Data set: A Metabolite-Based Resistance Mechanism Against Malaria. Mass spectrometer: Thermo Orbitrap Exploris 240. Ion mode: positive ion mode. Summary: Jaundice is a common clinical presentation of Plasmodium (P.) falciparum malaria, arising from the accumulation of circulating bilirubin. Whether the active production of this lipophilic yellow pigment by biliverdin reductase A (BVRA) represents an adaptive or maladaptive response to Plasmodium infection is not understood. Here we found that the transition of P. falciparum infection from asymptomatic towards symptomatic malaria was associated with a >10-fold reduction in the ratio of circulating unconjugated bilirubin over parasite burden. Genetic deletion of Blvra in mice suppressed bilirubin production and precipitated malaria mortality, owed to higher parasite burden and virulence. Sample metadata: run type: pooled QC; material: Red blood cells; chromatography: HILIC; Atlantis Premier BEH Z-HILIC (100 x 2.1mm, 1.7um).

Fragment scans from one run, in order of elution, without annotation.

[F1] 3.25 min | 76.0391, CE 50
76.0393 (100), 70.8806 (31), 65.8774 (30), 40.6457 (31)

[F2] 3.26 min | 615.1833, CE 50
615.1818 (100), 590.6359 (10), 556.1720 (52), 498.1513 (14), 497.1568 (60), 496.1505 (46), 493.5402 (12), 482.1393 (12), 311.8647 (12), 311.8160 (11), 266.2662 (11), 189.2356 (11), 158.0060 (12), 132.0251 (11)

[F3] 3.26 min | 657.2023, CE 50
202.7765 (98), 103.7632 (97), 95.0452 (100), 88.5507 (88)

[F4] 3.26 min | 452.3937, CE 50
391.5996 (87), 356.4674 (100), 133.5546 (91), 90.2511 (81), 89.0598 (100), 86.6903 (89), 80.0153 (83), 52.8571 (86)

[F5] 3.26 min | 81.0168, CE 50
81.0170 (100), 72.9606 (15), 65.9935 (21), 54.9513 (13)

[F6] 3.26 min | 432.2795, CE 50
427.1169 (85), 416.1486 (87), 309.2054 (88), 272.1310 (94), 263.9145 (100), 180.9970 (85), 173.9879 (80), 133.0242 (86), 101.0680 (83), 89.9434 (89), 84.9117 (83), 65.8890 (82), 59.0895 (88), 59.0106 (92)

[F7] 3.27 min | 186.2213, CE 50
186.2241 (70), 158.0600 (100), 137.0354 (79), 130.0657 (78)

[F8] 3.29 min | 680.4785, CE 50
649.9460 (93), 573.4360 (100)

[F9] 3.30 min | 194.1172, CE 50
194.1183 (47), 135.0443 (100), 107.0494 (26), 73.0072 (18), 58.0652 (42)

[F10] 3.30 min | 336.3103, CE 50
71.5537 (92), 63.8445 (100)

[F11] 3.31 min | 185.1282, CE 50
185.1278 (39), 157.9546 (27), 145.0693 (39), 139.9878 (37), 117.9800 (100), 116.9720 (91), 59.0730 (51), 58.0652 (46)

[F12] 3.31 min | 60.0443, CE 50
60.0443 (100), 45.0572 (2), 44.0494 (3), 43.0178 (33), 42.0337 (1)

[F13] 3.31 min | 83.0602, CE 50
83.0603 (19), 42.0338 (100)

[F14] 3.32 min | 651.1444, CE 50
651.1497 (22), 616.1771 (14), 615.1672 (100), 592.1299 (20), 557.1592 (62), 556.1561 (16), 555.1466 (13), 542.1393 (32), 541.1342 (26), 498.1495 (40), 497.1433 (63), 496.1360 (16), 483.1250 (46), 482.1184 (32)

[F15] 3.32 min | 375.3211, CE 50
129.5598 (88), 127.4507 (93), 107.6951 (84), 90.6671 (82), 81.5655 (100), 59.5015 (90)

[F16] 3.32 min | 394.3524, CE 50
289.2495 (65), 141.0441 (55), 134.0965 (100), 89.0595 (100)

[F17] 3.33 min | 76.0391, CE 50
76.0392 (100), 44.8709 (51)

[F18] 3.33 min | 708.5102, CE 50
607.3918 (43), 551.3302 (100), 495.2652 (96), 439.2034 (68), 383.1400 (44), 327.0786 (77), 224.0267 (18), 134.8923 (17)

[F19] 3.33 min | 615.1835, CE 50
615.1827 (100), 556.1749 (60), 498.1555 (15), 497.1552 (64), 496.1515 (43), 292.9683 (10), 149.9519 (10)

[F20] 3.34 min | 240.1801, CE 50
222.3449 (86), 132.6881 (100), 119.6135 (96), 98.6961 (90), 59.6240 (89), 59.3285 (87)

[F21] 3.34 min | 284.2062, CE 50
86.4225 (100), 66.8120 (80)

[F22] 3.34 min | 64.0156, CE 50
51.4589 (99), 44.0230 (95), 41.0153 (100)

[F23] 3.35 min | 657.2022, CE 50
574.2394 (87), 228.4195 (100), 158.4706 (89), 117.1489 (98), 105.6719 (94), 94.4974 (92)

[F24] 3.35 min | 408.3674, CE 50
338.7644 (86), 321.6432 (99), 172.0595 (79), 103.7736 (100), 89.6493 (86), 66.5030 (78), 64.9572 (92)

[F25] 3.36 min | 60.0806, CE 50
60.0806 (95), 45.0572 (7), 44.0494 (10), 43.0178 (100), 42.0337 (4)

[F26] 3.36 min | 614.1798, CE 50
614.1810 (100), 555.1667 (77), 496.1525 (76), 495.1461 (50), 481.1321 (15), 480.1236 (10), 78.0867 (5)

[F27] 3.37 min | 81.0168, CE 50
81.0171 (100), 77.8066 (18), 65.9934 (23), 62.2086 (20)

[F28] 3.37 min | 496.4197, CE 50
229.7841 (51), 103.5311 (59), 89.0594 (100), 71.1928 (47), 55.1075 (43)

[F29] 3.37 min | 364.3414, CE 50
318.5276 (100), 225.5270 (83), 185.8335 (94), 108.5456 (87), 97.4917 (83), 80.8447 (92)

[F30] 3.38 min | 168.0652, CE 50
168.0676 (52), 158.8749 (21), 154.0146 (19), 150.0547 (100), 45.0109 (19)

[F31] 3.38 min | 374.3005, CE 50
374.2962 (78), 343.5386 (100), 167.5760 (83), 163.2799 (79), 102.2732 (76), 94.0530 (94), 81.7801 (76), 69.1800 (74)

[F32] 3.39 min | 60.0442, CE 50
60.0443 (100), 45.0572 (2), 44.0494 (3), 43.0178 (34), 42.0337 (1)

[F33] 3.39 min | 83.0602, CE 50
83.0603 (18), 42.0338 (100)

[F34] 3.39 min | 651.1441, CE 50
651.1490 (27), 616.1763 (19), 615.1699 (100), 592.1295 (17), 557.1696 (57), 556.1576 (14), 542.1362 (27), 541.1311 (26), 498.1523 (49), 497.1396 (52), 483.1258 (43), 482.1198 (41), 471.1187 (14), 422.7973 (13)

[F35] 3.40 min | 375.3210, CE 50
239.9771 (100), 132.8388 (98), 98.7662 (92), 56.7469 (82)

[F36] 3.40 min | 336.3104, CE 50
179.0374 (98), 67.9231 (94), 63.7544 (100)

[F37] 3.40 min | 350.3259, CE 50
318.0948 (95), 259.5823 (100), 154.2861 (82), 142.0385 (87), 110.8186 (84), 81.2730 (89), 66.5774 (82), 65.9216 (95)

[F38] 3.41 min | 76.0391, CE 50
76.0392 (100), 65.4049 (46), 57.9760 (44), 56.2279 (44), 54.5770 (40)

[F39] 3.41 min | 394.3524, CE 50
394.3486 (100), 323.2573 (72), 258.2777 (48), 254.9171 (37), 230.9847 (48), 159.0246 (41), 134.0961 (70), 133.0010 (44), 109.1005 (42)

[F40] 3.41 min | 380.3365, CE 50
291.6680 (100), 257.2276 (80), 155.0962 (81), 89.0598 (81)

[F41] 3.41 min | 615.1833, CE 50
615.1808 (100), 556.1707 (89), 497.1578 (82), 496.1511 (46), 263.8710 (15), 246.1752 (19)

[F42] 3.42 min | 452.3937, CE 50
106.5411 (36), 101.7071 (35), 95.6770 (30), 89.0597 (100), 75.3924 (34)

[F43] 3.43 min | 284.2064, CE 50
142.9367 (91), 61.2050 (100)

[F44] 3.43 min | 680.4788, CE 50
301.6195 (87), 132.6999 (100), 117.3840 (85), 75.8993 (81)

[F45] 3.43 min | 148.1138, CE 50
148.1138 (100), 89.0406 (11), 60.0807 (28), 45.0335 (18)

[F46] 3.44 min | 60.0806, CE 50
60.0807 (70), 45.0572 (5), 44.0494 (8), 43.0178 (100), 42.0337 (4)

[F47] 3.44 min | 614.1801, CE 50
614.1801 (100), 555.1680 (88), 496.1528 (83), 495.1442 (56), 481.1361 (10), 452.4109 (7), 442.5147 (9)

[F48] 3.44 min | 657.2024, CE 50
235.9591 (100), 231.4790 (77)

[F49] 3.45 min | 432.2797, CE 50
230.6612 (73), 205.1174 (74), 171.5804 (74), 159.2934 (83), 133.6925 (83), 85.3961 (80), 82.2213 (72), 80.7803 (100), 67.9042 (74), 67.3677 (82)

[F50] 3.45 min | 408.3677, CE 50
341.2188 (77), 151.1423 (87), 89.0599 (100), 52.9746 (81)

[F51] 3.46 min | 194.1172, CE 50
194.1179 (54), 135.0441 (100), 107.0491 (27), 58.0650 (29)

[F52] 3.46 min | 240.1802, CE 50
136.2299 (95), 85.9844 (85), 77.4314 (100), 62.7288 (88)

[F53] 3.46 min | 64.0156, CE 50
49.7366 (100), 40.5982 (87)

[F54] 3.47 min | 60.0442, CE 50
60.0443 (100), 45.0572 (1), 44.0494 (2), 43.0178 (36), 42.0338 (1)

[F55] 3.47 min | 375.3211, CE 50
273.7888 (80), 94.9583 (100), 90.9924 (74), 60.9004 (82)

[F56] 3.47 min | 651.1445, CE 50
651.1467 (32), 616.1737 (30), 615.1704 (100), 592.1353 (31), 557.1659 (55), 542.1399 (48), 541.1354 (27), 498.1481 (42), 497.1400 (77), 484.2964 (19), 483.1278 (73), 482.1169 (43), 452.7881 (17), 78.0198 (19)

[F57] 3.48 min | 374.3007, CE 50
296.0415 (94), 250.9059 (80), 219.8002 (81), 193.0279 (73), 162.1732 (79), 102.9094 (100)

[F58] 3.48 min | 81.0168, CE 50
81.0168 (100), 75.7769 (16), 65.9937 (19), 45.5987 (15), 41.2426 (16), 40.7058 (13)

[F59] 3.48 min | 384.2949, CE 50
343.8102 (92), 339.8303 (86), 189.0807 (87), 176.0834 (77), 85.9557 (82), 59.0492 (100), 58.9518 (73)

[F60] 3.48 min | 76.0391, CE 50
76.0394 (100), 45.3171 (49)
